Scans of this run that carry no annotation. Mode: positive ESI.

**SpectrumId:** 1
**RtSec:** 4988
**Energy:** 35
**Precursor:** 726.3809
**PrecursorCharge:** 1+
Mass;relative abundance
243.3078;34
317.2841;115
329.3890;36
333.1315;24
352.4173;111
371.3793;42
396.9420;23
436.0312;54
488.3362;33
525.3557;81
542.2753;122
559.2094;107
559.8834;28
560.8967;26
577.1666;1000
586.2558;42
595.2634;187
611.3929;115
626.5511;50
628.2436;25
642.8991;37
655.2579;40
658.0892;58
665.5806;60
668.4134;60
681.7226;34
703.6106;33
708.5001;251
709.3903;44
716.5045;103

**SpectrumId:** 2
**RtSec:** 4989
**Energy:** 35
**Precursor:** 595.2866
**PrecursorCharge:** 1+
Mass;relative abundance
247.3053;133
271.2258;205
296.2579;111
303.3122;191
315.1209;160
335.1906;139
344.0001;452
366.3482;107
381.9091;173
390.7291;100
413.3369;449
423.7361;268
429.3358;248
431.2418;107
449.4934;210
457.1072;320
479.9377;196
491.2468;129
493.0016;194
509.3886;145
514.5397;130
530.8580;308
534.5735;207
542.6843;542
548.6612;142
551.6242;141
553.1292;321
556.4706;110
561.3234;168
574.1041;125
578.3768;892
579.3124;1000
580.5675;223
585.1773;322
587.5779;561
588.4244;111

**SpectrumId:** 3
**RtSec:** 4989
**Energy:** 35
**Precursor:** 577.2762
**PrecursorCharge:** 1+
Mass;relative abundance
194.9971;23
200.1195;74
243.2239;67
244.2878;158
261.1910;144
262.2812;38
277.1701;30
279.1226;32
280.3359;26
292.2271;29
315.9578;22
317.3192;311
318.2997;65
321.9556;23
333.2411;24
335.2891;828
337.3624;24
359.3517;37
405.1606;32
415.1914;232
416.3521;131
424.5133;32
447.1725;118
449.4584;21
477.0500;20
500.1774;23
518.0662;41
522.5477;27
527.1358;34
535.3655;53
559.2463;767
560.3827;1000

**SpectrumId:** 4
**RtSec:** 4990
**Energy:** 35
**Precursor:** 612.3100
Mass;relative abundance
220.0746;123
244.2682;78
251.2979;198
313.0212;188
338.3199;212
376.3902;98
377.4348;186
399.3082;103
406.0596;147
432.1851;260
440.9833;270
465.1237;91
468.1531;107
480.3659;101
482.2114;200
488.0993;123
497.7403;87
519.2977;86
530.7297;168
537.4775;228
552.4105;688
558.4452;73
564.4415;143
566.0034;229
568.1821;212
568.8599;108
575.4772;168
576.4764;123
589.9620;121
593.6233;852
594.7709;1000
595.6124;77
596.6631;68
597.7707;242
602.7411;329
603.6667;103

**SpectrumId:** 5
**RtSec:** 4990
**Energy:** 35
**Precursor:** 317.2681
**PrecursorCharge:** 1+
Mass;relative abundance
101.9993;22
119.8402;135
139.1670;35
140.0104;74
150.1753;42
150.8494;40
152.9507;66
155.1439;26
187.2050;109
198.1620;46
200.0332;79
201.8954;89
210.9985;48
228.2390;63
239.8687;46
243.1339;33
271.0100;48
273.2096;118
281.2726;171
282.1737;30
286.1079;89
289.2629;156
299.2299;1000
301.9719;46
308.8374;51
315.0236;42

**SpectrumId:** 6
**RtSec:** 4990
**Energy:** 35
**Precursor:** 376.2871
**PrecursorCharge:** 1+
Mass;relative abundance
149.1111;85
182.8401;36
208.9788;83
227.1811;148
234.8869;82
244.2111;68
245.1125;102
255.0034;148
259.1739;75
295.1193;68
312.2299;80
335.1969;104
340.7799;704
345.3231;94
358.2182;305
359.1619;1000
361.3175;144

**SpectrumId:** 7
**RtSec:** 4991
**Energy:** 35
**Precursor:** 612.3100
Mass;relative abundance
298.0348;171
306.9662;145
312.8847;479
345.2344;92
354.3298;93
356.0355;205
374.9974;396
411.4556;350
417.3723;333
464.4533;318
478.7505;646
494.8045;258
527.5220;289
535.6472;144
549.7822;585
567.4179;241
577.0073;197
586.8889;293
594.3961;1000
595.2794;734

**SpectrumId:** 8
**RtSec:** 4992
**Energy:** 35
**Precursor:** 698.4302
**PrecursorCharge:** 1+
Mass;relative abundance
217.2582;104
270.2305;62
283.9549;70
300.8729;73
357.0948;674
360.1234;84
372.0131;101
376.2343;73
384.3753;53
424.2924;50
432.1538;252
439.4891;56
472.4666;97
476.1546;60
515.8907;130
518.4579;85
519.2849;126
536.1370;47
538.3000;88
558.4338;73
559.3917;149
567.0198;228
568.2858;213
574.9268;245
577.3293;110
611.4833;139
618.9587;149
637.9191;239
640.9058;108
642.3292;178
644.4952;194
655.8098;86
661.3839;47
663.2908;180
680.2784;1000
681.2121;307

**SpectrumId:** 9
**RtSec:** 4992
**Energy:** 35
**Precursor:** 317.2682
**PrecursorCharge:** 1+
Mass;relative abundance
120.0203;88
140.0993;63
159.1213;105
189.1673;193
207.2390;91
257.1100;74
265.2604;91
281.2798;363
290.3199;62
299.1080;1000
299.7529;130

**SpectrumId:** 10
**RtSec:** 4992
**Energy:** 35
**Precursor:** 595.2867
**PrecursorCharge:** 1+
Mass;relative abundance
302.8148;117
336.3154;83
340.2901;173
352.4117;136
354.9177;210
358.0766;205
367.0522;83
384.8378;133
414.7596;166
416.7070;148
456.3134;212
464.6883;77
466.8301;219
498.1129;312
504.7630;72
507.5714;139
510.7402;82
513.2432;123
514.4352;87
515.7153;187
519.3506;105
529.8640;149
541.5850;81
547.3453;120
551.3142;183
552.6127;80
556.0238;131
561.4622;296
564.8626;87
578.5463;886
579.4720;1000
580.4873;136
583.5535;74
584.4306;165
585.6429;276
587.8779;381

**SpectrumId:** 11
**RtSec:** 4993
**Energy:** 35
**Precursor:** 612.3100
Mass;relative abundance
179.1049;57
292.8730;45
299.3628;135
315.1349;29
332.1451;149
350.2473;50
397.3028;98
414.4779;33
423.1362;32
425.3983;75
426.7233;25
479.1121;515
488.8793;102
507.4407;73
527.4636;157
528.3705;258
549.5953;27
551.0594;34
551.7916;90
566.3884;193
568.4599;304
576.1595;46
578.3627;233
579.5155;25
581.2374;202
593.7448;498
595.2359;1000
596.6472;94
600.6376;128

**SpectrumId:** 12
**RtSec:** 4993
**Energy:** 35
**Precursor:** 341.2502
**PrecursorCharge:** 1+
Mass;relative abundance
146.9569;25
247.1230;38
267.3029;27
323.3577;1000

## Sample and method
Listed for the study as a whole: food metagenome, blank sample
Mass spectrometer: LTQ-FT (Thermo Fisher Scientific)
Sample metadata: organism: food metagenome; food: Natto
Title: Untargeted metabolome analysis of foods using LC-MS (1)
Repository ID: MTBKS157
